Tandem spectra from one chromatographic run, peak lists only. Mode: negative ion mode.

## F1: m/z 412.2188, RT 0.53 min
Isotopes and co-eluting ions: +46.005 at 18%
59.013=219, 79.958=219, 96.961=55, 99.923=55, 112.984=55, 139.909=55, 283.263=1000, 311.161=110, 365.344=701, 393.991=110

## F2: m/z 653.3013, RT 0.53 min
59.016=106, 60.020=30, 78.961=30, 83.049=30, 132.996=30, 283.255=30, 285.127=45, 418.293=45, 651.241=30, 653.304=1000

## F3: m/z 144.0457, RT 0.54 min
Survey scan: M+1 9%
61.990=229, 115.048=343, 115.057=114, 116.042=114, 126.033=229, 126.045=229, 142.028=114, 142.046=229, 144.049=1000

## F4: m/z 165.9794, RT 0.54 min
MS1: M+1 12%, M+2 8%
45.990=97, 57.978=484, 63.945=97, 66.000=97, 92.023=194, 93.029=97, 102.037=194, 134.007=1000, 144.043=194, 165.981=597

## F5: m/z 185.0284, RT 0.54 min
42.000=31, 79.957=1000, 80.966=31, 98.954=31, 121.035=62, 121.068=331, 125.900=62, 126.903=31, 169.998=94, 185.030=615

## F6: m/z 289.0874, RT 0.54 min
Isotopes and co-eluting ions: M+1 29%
79.954=46, 80.962=46, 93.033=137, 100.927=46, 112.985=46, 194.910=182, 243.083=182, 255.228=1000, 270.074=228, 271.070=228

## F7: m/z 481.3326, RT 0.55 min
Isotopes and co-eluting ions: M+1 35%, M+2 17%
79.955=167, 273.089=67, 337.307=67, 339.341=134, 353.050=182, 353.193=134, 353.327=133, 353.341=253, 408.303=234, 409.308=1000

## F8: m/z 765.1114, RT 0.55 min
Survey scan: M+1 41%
371.059=1000, 372.066=59, 765.109=613

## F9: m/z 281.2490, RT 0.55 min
61.986=105, 79.956=626, 96.962=765, 189.133=105, 263.241=105, 279.232=1000

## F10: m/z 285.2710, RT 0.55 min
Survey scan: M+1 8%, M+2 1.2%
283.262=1000, 285.271=202

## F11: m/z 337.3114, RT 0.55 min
59.016=12, 79.956=12, 94.976=17, 96.961=23, 183.013=29, 205.154=23, 255.234=99, 311.163=92, 311.292=245, 337.307=1000

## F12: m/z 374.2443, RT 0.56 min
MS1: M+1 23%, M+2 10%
79.957=101, 93.037=545, 94.039=31, 156.998=1000, 157.998=31, 158.994=111, 159.997=86, 277.018=166, 353.042=94, 371.056=976

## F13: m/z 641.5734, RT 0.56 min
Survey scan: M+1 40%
283.264=1000, 388.248=705

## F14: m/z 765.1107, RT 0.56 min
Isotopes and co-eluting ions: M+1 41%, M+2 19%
283.264=566, 371.056=1000, 372.050=35, 388.257=44, 765.109=521

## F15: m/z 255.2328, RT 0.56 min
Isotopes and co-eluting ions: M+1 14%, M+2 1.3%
237.222=24, 255.232=1000

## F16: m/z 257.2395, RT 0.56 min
255.235=1000

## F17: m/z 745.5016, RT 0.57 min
59.013=18, 61.991=18, 253.216=96, 255.232=48, 256.239=29, 281.248=246, 282.253=108, 283.248=18, 327.231=68, 745.512=1000

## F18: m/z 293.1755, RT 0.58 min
71.012=32, 192.117=109, 220.147=530, 221.155=1000, 236.104=379

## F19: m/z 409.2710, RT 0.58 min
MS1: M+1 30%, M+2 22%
78.960=193, 110.987=459, 167.011=31, 192.117=47, 218.094=63, 220.143=593, 221.149=1000, 236.106=460, 377.239=92, 409.275=913

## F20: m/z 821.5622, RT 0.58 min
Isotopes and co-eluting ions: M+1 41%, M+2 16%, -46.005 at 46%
61.989=1000, 281.251=69, 744.549=880, 745.546=58, 747.554=76, 771.567=37, 774.524=37, 818.584=87, 821.553=585

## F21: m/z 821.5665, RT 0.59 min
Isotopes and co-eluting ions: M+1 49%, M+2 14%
61.987=1000, 281.246=51, 744.545=688, 745.565=41, 747.558=52, 818.604=65, 821.561=537

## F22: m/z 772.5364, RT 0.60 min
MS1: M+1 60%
281.246=184, 282.255=135, 283.241=83, 303.226=140, 327.236=458, 462.296=73, 764.499=72, 766.529=605, 767.533=72, 772.531=1000

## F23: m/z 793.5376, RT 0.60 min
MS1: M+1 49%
61.990=1000, 253.214=84, 255.232=37, 716.522=758, 717.526=45, 719.534=83, 790.542=154, 793.543=400

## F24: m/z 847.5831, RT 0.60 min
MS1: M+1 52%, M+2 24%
61.990=1000, 253.221=101, 742.537=980, 743.525=82, 770.576=57, 773.590=164, 793.543=47, 816.559=126, 816.603=53, 847.585=806

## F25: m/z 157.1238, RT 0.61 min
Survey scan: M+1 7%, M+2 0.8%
59.013=1000, 59.019=333, 79.961=333, 93.032=333, 157.125=667

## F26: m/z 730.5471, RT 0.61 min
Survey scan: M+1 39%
241.214=51, 253.212=51, 255.233=213, 267.232=300, 269.255=39, 279.233=39, 281.244=435, 480.302=64, 726.543=314, 730.537=1000

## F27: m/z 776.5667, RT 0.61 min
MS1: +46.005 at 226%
61.988=76, 253.216=229, 255.235=76, 303.226=87, 327.231=203, 688.502=209, 702.543=1000, 716.526=103, 740.529=89, 762.496=583

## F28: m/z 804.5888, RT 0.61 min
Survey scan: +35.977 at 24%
61.990=91, 267.234=91, 281.248=132, 283.246=75, 327.226=278, 702.506=74, 714.500=251, 730.556=1000, 731.567=74, 788.501=492

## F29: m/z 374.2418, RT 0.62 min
59.010=70, 158.991=70, 221.155=70, 290.183=70, 374.244=1000

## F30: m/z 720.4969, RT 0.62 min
227.199=55, 253.214=175, 257.221=55, 281.244=55, 301.216=528, 302.226=82, 436.268=82, 509.292=82, 672.510=225, 720.488=1000

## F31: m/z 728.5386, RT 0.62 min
253.216=140, 255.230=140, 257.230=105, 267.241=186, 279.244=105, 281.253=572, 282.251=105, 301.213=140, 720.511=328, 728.533=1000

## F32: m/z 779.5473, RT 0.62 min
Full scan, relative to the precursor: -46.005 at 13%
61.989=1000, 267.225=86, 281.260=86, 705.499=86, 705.529=183, 705.563=86, 748.484=142, 748.523=333, 756.560=444, 757.557=86

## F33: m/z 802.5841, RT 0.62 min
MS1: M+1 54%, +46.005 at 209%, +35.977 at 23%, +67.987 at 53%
61.989=154, 253.212=115, 255.235=77, 281.253=192, 329.242=115, 728.560=1000, 729.546=154, 756.552=154, 779.499=115, 779.578=191

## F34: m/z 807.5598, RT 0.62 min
61.988=1000, 722.489=52, 728.525=200, 728.563=244, 729.561=52, 730.552=52, 733.548=52, 802.574=154, 802.606=52, 807.570=257

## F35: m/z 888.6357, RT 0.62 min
129.059=1000, 716.511=144, 728.522=108, 728.560=144, 733.537=108, 744.549=180, 802.566=108, 807.478=178, 807.566=549, 808.577=108

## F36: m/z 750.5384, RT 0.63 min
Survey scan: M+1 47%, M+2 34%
61.989=459, 279.235=88, 281.249=110, 303.226=110, 676.481=179, 676.521=109, 687.537=562, 728.519=233, 728.534=402, 750.543=1000

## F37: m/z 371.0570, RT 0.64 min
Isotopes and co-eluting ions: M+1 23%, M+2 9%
59.011=32, 79.957=118, 93.035=583, 155.993=32, 156.997=1000, 277.018=154, 283.265=659, 353.027=48, 353.041=48, 371.054=955

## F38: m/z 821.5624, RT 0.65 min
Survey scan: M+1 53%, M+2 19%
61.989=1000, 281.244=49, 687.533=68, 744.542=688, 745.555=39, 747.544=40, 771.568=47, 818.569=56, 821.551=408

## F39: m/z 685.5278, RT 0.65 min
168.050=41, 253.221=21, 659.504=414, 660.503=31, 660.525=31, 660.547=21, 685.520=1000

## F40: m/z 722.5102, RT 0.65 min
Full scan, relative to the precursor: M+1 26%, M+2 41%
253.219=173, 255.231=110, 281.251=104, 303.231=798, 304.238=61, 436.280=190, 685.513=166, 716.520=469, 717.517=76, 722.505=1000

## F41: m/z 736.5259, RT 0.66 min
61.989=1000, 303.229=493, 659.507=282, 662.466=157, 686.528=98, 687.534=121, 716.523=157, 722.520=395, 723.506=78, 736.521=510

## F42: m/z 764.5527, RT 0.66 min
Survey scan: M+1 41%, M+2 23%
61.988=641, 281.244=71, 303.231=96, 687.537=300, 690.514=61, 690.562=54, 742.531=201, 743.535=21, 764.547=1000

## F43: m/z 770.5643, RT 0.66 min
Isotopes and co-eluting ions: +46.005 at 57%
61.989=63, 281.244=345, 303.234=44, 687.530=333, 688.555=35, 690.521=120, 742.531=43, 764.544=1000, 765.558=80, 770.562=829

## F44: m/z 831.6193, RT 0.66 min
61.988=139, 129.056=691, 253.203=93, 687.537=316, 716.508=1000, 757.555=195, 764.551=116, 764.579=93, 770.562=219, 790.536=476

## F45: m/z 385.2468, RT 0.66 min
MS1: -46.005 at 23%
61.989=500, 74.027=500, 79.965=500, 111.051=500, 307.280=1000, 339.269=500, 339.280=500

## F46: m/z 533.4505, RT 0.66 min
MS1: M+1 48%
140.012=70, 253.217=70, 255.231=1000, 256.235=70, 281.249=710, 282.247=70, 308.261=70, 309.280=70, 506.307=70, 533.447=646

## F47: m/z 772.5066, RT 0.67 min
281.239=171, 282.249=228, 283.248=114, 327.211=171, 327.227=285, 673.531=228, 685.527=1000, 686.536=171, 747.483=228, 759.571=171

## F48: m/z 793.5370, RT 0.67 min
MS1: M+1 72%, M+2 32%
61.990=1000, 700.519=61, 716.505=37, 719.532=37, 743.535=49, 744.520=37, 744.570=49, 772.553=37, 774.546=89, 793.533=260

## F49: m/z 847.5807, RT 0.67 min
61.989=1000, 281.244=87, 742.535=534, 743.550=58, 744.527=58, 770.546=116, 770.574=116, 773.572=116, 793.533=116, 816.540=87

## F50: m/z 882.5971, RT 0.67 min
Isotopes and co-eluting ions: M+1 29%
180.032=954, 742.516=99, 742.550=149, 770.562=99, 773.549=99, 847.505=196, 847.558=450, 847.587=921, 848.585=99, 882.590=1000

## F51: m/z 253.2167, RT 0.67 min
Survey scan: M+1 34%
61.991=333, 79.957=333, 96.957=333, 157.129=1000

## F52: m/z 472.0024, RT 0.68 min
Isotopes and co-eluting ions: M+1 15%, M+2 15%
59.012=31, 156.990=31, 255.231=281, 277.007=31, 337.287=31, 337.326=31, 353.040=31, 371.054=1000, 372.062=61

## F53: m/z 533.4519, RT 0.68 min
227.197=97, 255.235=1000, 281.244=48, 283.262=97, 337.305=48, 371.035=97, 371.054=242, 371.084=48, 472.344=97, 533.460=403

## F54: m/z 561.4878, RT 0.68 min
152.989=70, 157.124=139, 255.231=1000, 256.230=70, 283.265=699, 533.382=70, 533.421=139, 533.450=642, 534.457=70

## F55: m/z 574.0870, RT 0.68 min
255.233=62, 283.265=62, 371.054=1000, 372.051=41, 561.472=185

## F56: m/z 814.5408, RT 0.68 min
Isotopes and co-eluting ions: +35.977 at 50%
110.954=201, 110.966=201, 281.258=402, 327.239=402, 371.043=603, 561.492=402, 740.522=402, 772.509=1000, 772.540=1000, 772.603=402

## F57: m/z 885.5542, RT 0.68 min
180.021=500, 182.032=1000, 283.234=500, 740.488=500, 740.510=500, 764.500=500, 772.494=500, 772.525=500, 772.568=1000, 772.595=500

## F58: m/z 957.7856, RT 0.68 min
180.028=91, 419.259=91, 659.500=365, 659.528=91, 687.537=1000, 687.581=91, 688.536=182, 772.521=182, 885.556=453, 885.581=182

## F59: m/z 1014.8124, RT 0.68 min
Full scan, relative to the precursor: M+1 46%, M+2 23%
687.500=337, 687.537=839, 688.484=169, 716.516=506, 744.535=1000, 885.543=506, 957.771=839, 957.823=671, 958.785=337, 1014.819=956

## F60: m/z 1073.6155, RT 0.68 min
371.057=1000, 372.040=80, 687.533=161, 744.538=241, 885.568=161, 957.815=161, 1014.752=161, 1014.770=241, 1014.797=444, 1073.610=979

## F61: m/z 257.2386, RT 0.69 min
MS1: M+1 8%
255.231=1000, 257.237=181

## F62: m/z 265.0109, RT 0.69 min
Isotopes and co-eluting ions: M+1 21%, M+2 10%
61.988=1000, 68.998=55, 79.955=843, 80.967=55, 96.960=911, 116.073=213, 129.051=55, 180.032=577, 255.233=110, 257.235=55

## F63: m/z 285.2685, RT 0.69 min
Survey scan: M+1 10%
283.265=1000, 285.267=74

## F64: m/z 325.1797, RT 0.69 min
59.017=52, 96.958=26, 183.012=104, 184.017=26, 196.025=26, 197.027=26, 283.265=131, 285.252=52, 285.276=131, 325.181=1000

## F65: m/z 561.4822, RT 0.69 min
79.957=38, 93.033=340, 156.997=1000, 255.226=38, 277.016=81, 283.265=106, 353.043=63, 371.054=814, 561.479=161

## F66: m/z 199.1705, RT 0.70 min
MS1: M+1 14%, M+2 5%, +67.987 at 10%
69.001=500, 79.956=1000, 96.958=500, 116.928=500, 135.044=1000

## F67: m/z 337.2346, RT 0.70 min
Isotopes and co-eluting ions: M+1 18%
59.016=112, 61.992=74, 68.993=37, 96.961=112, 112.981=37, 157.125=350, 183.132=37, 227.195=74, 255.228=1000

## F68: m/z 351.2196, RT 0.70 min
59.012=62, 61.985=62, 96.960=31, 157.124=62, 255.235=1000, 256.233=31, 287.066=31, 339.197=370, 339.300=31, 351.221=94

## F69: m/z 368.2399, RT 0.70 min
61.991=1000, 157.122=79, 197.053=79, 255.231=470, 283.260=79, 324.257=158, 339.197=238, 339.212=158, 351.029=238, 368.239=158

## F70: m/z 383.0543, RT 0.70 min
61.990=93, 79.961=93, 83.054=46, 98.955=46, 105.018=46, 116.074=93, 180.034=1000, 239.043=46, 255.217=46, 283.272=46

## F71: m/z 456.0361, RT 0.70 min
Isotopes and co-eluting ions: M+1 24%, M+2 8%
156.993=50, 371.054=1000, 372.064=55, 390.265=57

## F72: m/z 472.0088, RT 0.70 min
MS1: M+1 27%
93.035=31, 277.011=31, 371.051=1000, 372.053=31, 390.262=31

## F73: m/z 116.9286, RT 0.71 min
99.928=1000, 116.933=38

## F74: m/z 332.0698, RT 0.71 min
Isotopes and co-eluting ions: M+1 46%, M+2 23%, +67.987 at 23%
79.957=333, 116.073=1000, 180.026=667

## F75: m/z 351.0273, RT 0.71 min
59.017=57, 96.962=141, 171.137=57, 255.233=1000, 269.052=57, 287.059=57

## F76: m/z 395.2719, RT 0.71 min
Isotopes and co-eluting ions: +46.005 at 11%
59.012=61, 61.981=31, 79.956=31, 87.999=31, 89.020=31, 96.957=31, 311.161=61, 377.030=91, 388.249=1000, 389.261=61

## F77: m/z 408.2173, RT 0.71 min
61.988=500, 79.955=250, 129.056=500, 130.051=250, 180.030=250, 220.057=250, 228.198=250, 240.233=250, 388.247=1000, 390.995=500

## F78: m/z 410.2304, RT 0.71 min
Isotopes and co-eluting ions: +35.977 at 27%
61.986=333, 79.956=333, 96.962=666, 325.176=333, 388.249=333, 390.998=333, 391.996=666, 392.996=333, 408.218=1000

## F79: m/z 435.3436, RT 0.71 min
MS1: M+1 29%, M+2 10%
60.019=80, 61.991=160, 129.054=477, 132.996=240, 157.124=847, 255.228=1000, 375.030=240, 410.214=240, 410.237=321, 435.350=240

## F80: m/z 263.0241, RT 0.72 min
79.953=132, 79.960=198, 80.963=198, 121.028=132, 150.034=1000, 157.126=198, 165.058=400, 167.149=132, 195.133=132, 263.023=132

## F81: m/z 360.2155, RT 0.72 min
41.999=333, 59.015=1000, 79.958=333, 80.963=333, 116.922=333, 121.026=333, 150.028=666, 165.043=333, 180.030=666

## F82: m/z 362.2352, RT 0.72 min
59.015=1000, 79.956=1000, 80.965=500, 106.981=1000, 124.008=500, 180.034=500, 255.231=500, 280.051=500, 296.247=500, 360.216=1000

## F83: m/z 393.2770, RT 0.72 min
61.991=75, 236.100=75, 255.220=75, 271.073=75, 362.219=75, 362.235=75, 375.022=1000, 375.240=224, 376.027=298

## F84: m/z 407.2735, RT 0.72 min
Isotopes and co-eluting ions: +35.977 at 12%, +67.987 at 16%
59.011=81, 59.015=81, 61.991=162, 68.992=81, 112.984=324, 129.054=1000, 146.962=162, 157.126=162, 198.153=81, 375.022=162

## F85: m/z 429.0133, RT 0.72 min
59.019=76, 93.033=76, 100.933=76, 112.990=76, 129.058=114, 156.995=76, 172.950=76, 371.062=1000, 372.056=76, 375.022=76

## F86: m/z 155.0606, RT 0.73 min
59.018=1000, 76.973=294, 79.959=98, 81.955=98, 96.955=98

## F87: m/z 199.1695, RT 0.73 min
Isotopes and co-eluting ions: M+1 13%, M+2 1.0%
79.954=1000, 96.958=1000, 99.922=500, 116.927=500, 135.041=500, 199.167=1000

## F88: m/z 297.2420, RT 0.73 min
61.987=500, 79.958=500, 96.955=500, 129.048=500, 149.011=500, 183.010=1000, 184.004=500, 199.169=500, 200.168=500, 279.231=500

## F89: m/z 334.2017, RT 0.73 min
74.000=99, 74.008=99, 79.954=99, 80.966=99, 123.032=99, 180.030=99, 249.028=99, 297.155=99, 297.227=99, 334.203=1000

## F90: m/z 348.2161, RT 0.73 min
59.017=1000, 61.983=500, 61.990=500, 79.954=500, 129.058=500, 150.025=500, 165.056=1000, 168.104=500, 263.018=500, 334.198=500

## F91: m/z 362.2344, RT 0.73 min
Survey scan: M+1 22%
41.998=21, 59.009=21, 61.988=62, 61.994=62, 79.960=42, 106.981=21, 165.054=21, 255.235=42, 348.210=42, 362.230=1000

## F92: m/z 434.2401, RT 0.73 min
59.014=134, 61.990=134, 129.059=134, 146.967=201, 157.129=201, 255.229=134, 362.230=334, 374.236=455, 375.022=134, 434.237=1000

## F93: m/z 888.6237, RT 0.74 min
129.054=1000, 157.126=94, 253.217=94, 255.235=94, 434.231=375, 688.540=188, 716.509=924, 716.546=469, 744.524=188, 744.535=375

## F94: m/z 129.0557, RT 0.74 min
42.003=1000

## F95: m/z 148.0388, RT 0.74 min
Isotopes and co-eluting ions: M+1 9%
50.003=333, 66.002=333, 92.051=1000, 102.039=1000, 120.040=333, 130.017=333, 130.028=333, 130.039=333, 131.041=1000

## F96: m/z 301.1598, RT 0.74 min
73.028=200, 74.024=1000, 74.032=200, 80.961=200, 96.957=200, 111.005=200, 121.025=200, 157.117=200, 217.074=400, 277.182=400

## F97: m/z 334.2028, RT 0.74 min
74.002=133, 143.105=133, 195.134=133, 255.233=133, 261.221=133, 305.209=266, 334.202=1000

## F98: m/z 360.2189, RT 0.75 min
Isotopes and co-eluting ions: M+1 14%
59.015=58, 79.955=58, 93.036=87, 96.958=58, 116.068=58, 157.122=58, 195.044=116, 273.089=87, 353.041=1000, 360.218=327

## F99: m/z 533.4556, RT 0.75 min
129.049=250, 255.231=1000, 353.041=500, 360.218=750, 375.019=250, 533.450=750

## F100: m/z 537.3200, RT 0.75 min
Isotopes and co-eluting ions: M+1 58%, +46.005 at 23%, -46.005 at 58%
157.125=500, 255.231=1000, 351.263=250, 360.205=250, 437.266=250, 447.323=250, 447.926=250, 449.340=750, 493.326=500, 533.453=750

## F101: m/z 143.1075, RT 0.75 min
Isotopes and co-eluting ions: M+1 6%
59.015=1000

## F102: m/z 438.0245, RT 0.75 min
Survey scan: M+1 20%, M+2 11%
353.051=1000, 354.050=67, 375.019=112

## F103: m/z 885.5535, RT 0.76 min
119.945=250, 129.048=250, 180.032=500, 261.153=250, 277.177=250, 293.164=750, 293.186=1000, 419.233=250, 482.254=250, 483.257=250

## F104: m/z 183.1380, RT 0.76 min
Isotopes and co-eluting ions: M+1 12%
41.998=500, 79.960=1000, 80.961=500, 95.012=500, 95.936=500, 96.964=1000, 109.012=1000, 109.020=500, 123.007=1000, 137.004=500

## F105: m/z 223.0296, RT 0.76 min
42.003=500, 59.013=1000, 61.986=500, 74.989=1000, 79.957=1000, 94.976=500, 96.966=500, 145.030=500, 149.011=500, 151.044=500

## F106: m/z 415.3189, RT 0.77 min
59.014=29, 61.990=29, 93.031=14, 96.955=14, 113.021=14, 157.122=29, 283.262=43, 352.038=29, 352.062=29, 415.324=1000

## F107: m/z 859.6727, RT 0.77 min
115.044=86, 129.053=171, 157.120=86, 283.265=86, 296.264=86, 415.312=788, 416.304=86, 687.552=1000, 688.521=86, 688.562=257

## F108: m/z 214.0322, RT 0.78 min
61.991=1000, 68.994=139, 79.960=69, 129.056=139, 130.060=69, 150.004=69, 157.124=139, 159.887=69, 196.003=69

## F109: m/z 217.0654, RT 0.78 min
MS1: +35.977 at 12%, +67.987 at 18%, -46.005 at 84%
41.998=141, 42.003=141, 44.014=71, 59.015=212, 61.986=71, 80.918=141, 144.045=701, 157.122=1000, 172.035=141, 172.837=212

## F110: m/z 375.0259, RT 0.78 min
44.999=800, 59.014=1000, 61.986=1000, 146.962=800, 157.127=400, 164.021=400, 221.149=400, 236.094=400, 271.080=600, 279.240=400

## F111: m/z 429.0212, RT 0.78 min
59.012=88, 61.990=88, 79.960=58, 100.930=58, 157.125=58, 236.107=58, 271.066=58, 272.083=58, 371.057=1000, 375.027=185

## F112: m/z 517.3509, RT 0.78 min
61.984=106, 61.991=53, 157.124=1000, 158.122=106, 159.119=53, 239.119=53, 255.233=106, 287.140=53, 337.230=327, 371.049=106

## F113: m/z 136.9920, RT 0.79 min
64.973=144, 65.041=288, 75.026=144, 79.959=1000, 93.036=719, 99.929=288, 108.021=144

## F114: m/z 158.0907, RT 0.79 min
123.900=53, 128.049=599, 129.061=139, 130.067=1000, 146.064=53, 156.042=53

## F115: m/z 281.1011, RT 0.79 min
61.990=129, 79.955=193, 96.958=129, 101.022=64, 112.983=64, 116.068=64, 129.059=1000, 150.033=322, 151.032=129, 151.045=129

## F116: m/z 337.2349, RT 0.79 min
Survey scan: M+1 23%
157.122=1000, 255.228=80

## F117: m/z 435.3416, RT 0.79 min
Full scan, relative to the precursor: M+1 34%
61.989=55, 110.983=37, 129.056=317, 133.000=37, 157.127=1000, 255.233=757, 256.235=55, 351.032=55, 375.030=55, 435.341=92

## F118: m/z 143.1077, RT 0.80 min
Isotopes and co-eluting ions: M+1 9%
41.999=1000

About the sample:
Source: Homo sapiens
Acquired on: ABI Sciex 6600 TripleTOF
Study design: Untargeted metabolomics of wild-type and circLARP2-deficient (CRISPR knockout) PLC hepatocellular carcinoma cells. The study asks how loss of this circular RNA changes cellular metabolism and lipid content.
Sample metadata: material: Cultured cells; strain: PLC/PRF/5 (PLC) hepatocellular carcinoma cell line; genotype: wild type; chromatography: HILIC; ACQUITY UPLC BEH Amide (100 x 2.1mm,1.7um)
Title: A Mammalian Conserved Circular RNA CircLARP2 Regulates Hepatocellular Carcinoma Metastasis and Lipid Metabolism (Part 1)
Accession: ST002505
